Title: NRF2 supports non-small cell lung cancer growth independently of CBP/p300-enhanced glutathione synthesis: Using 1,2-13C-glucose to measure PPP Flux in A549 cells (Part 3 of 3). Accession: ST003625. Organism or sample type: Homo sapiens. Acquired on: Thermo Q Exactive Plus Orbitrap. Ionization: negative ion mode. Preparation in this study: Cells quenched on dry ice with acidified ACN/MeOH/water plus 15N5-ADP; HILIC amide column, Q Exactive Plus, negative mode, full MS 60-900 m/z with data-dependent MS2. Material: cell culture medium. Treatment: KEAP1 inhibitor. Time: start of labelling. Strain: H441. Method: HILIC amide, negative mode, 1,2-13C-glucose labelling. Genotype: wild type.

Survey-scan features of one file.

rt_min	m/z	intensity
0.13	107.035	7.5e5
0.13	122.035	3.6e5
0.13	154.942	3.2e5
0.13	93.008	3.1e5
0.13	143.035	2.7e5
0.13	155.035	2.7e5
0.13	144.043	2.6e5
0.13	134.035	2.0e5
0.13	108.019	1.9e5
0.13	158.046	1.6e5
0.13	93.019	1.6e5
0.13	120.056	1.6e5
0.13	172.062	1.4e5
0.13	156.030	1.3e5
0.13	142.015	1.2e5
0.13	170.046	1.2e5
0.13	182.046	7.6e4
0.13	167.035	7.3e4
0.13	184.061	7.2e4
0.13	118.015	7.1e4
0.14	72.992	9.9e5
0.14	241.899	9.9e5
0.14	116.933	9.4e5
0.14	96.008	6.3e5
0.14	112.039	5.8e5
0.14	86.024	4.6e5
0.14	101.023	4.5e5
0.14	135.044	4.4e5
0.14	135.944	4.3e5
0.14	100.003	4.1e5
0.14	95.024	2.5e5
0.14	157.050	2.5e5
0.14	62.003	2.4e5
0.14	147.946	2.3e5
0.14	118.029	2.3e5
0.14	127.896	2.1e5
0.14	148.906	2.1e5
0.14	94.029	2.0e5
0.14	108.044	2.0e5
0.14	68.024	1.7e5
0.14	129.990	1.5e5
0.14	137.939	1.3e5
0.14	140.071	9.5e4
0.14	139.014	9.4e4
0.14	99.005	8.4e4
0.14	169.050	8.1e4
0.14	123.044	7.9e4
0.14	135.030	7.6e4
0.14	115.920	7.5e4
0.14	159.029	7.1e4
0.14	98.024	1.1e6
0.14	115.039	9.7e5
0.14	117.018	8.5e5
0.14	337.906	8.5e5
0.14	73.028	8.3e5
0.14	129.055	7.5e5
0.14	94.979	7.2e5
0.14	87.044	6.3e5
0.14	75.008	5.5e5
0.14	134.894	5.1e5
0.14	143.070	4.6e5
0.14	129.091	4.5e5
0.14	103.003	4.2e5
0.14	145.050	3.9e5
0.14	85.028	3.3e5
0.14	229.050	3.2e5
0.14	72.008	3.2e5
0.14	103.039	3.2e5
0.14	116.034	3.1e5
0.14	157.086	3.1e5
0.14	93.033	3.1e5
0.14	132.867	2.9e5
0.14	117.055	2.9e5
0.14	159.066	2.6e5
0.14	87.008	2.6e5
0.14	126.055	2.4e5
0.14	171.102	2.3e5
0.14	136.039	2.3e5
0.14	114.019	2.3e5
0.14	155.070	2.2e5
0.14	181.014	2.2e5
0.14	127.039	2.2e5
0.14	71.013	2.2e5
0.14	129.018	2.1e5
0.14	135.019	2.0e5
0.14	138.019	2.0e5
0.14	130.050	1.9e5
0.14	99.044	1.8e5
0.14	113.023	1.7e5
0.14	151.039	1.7e5
0.14	127.075	1.7e5
0.14	122.024	1.6e5
0.14	134.046	1.6e5
0.14	113.060	1.6e5
0.14	112.998	1.6e5
0.14	99.019	1.6e5
0.14	110.024	1.6e5
0.14	171.066	1.6e5
0.14	112.014	1.5e5
0.14	128.034	1.5e5
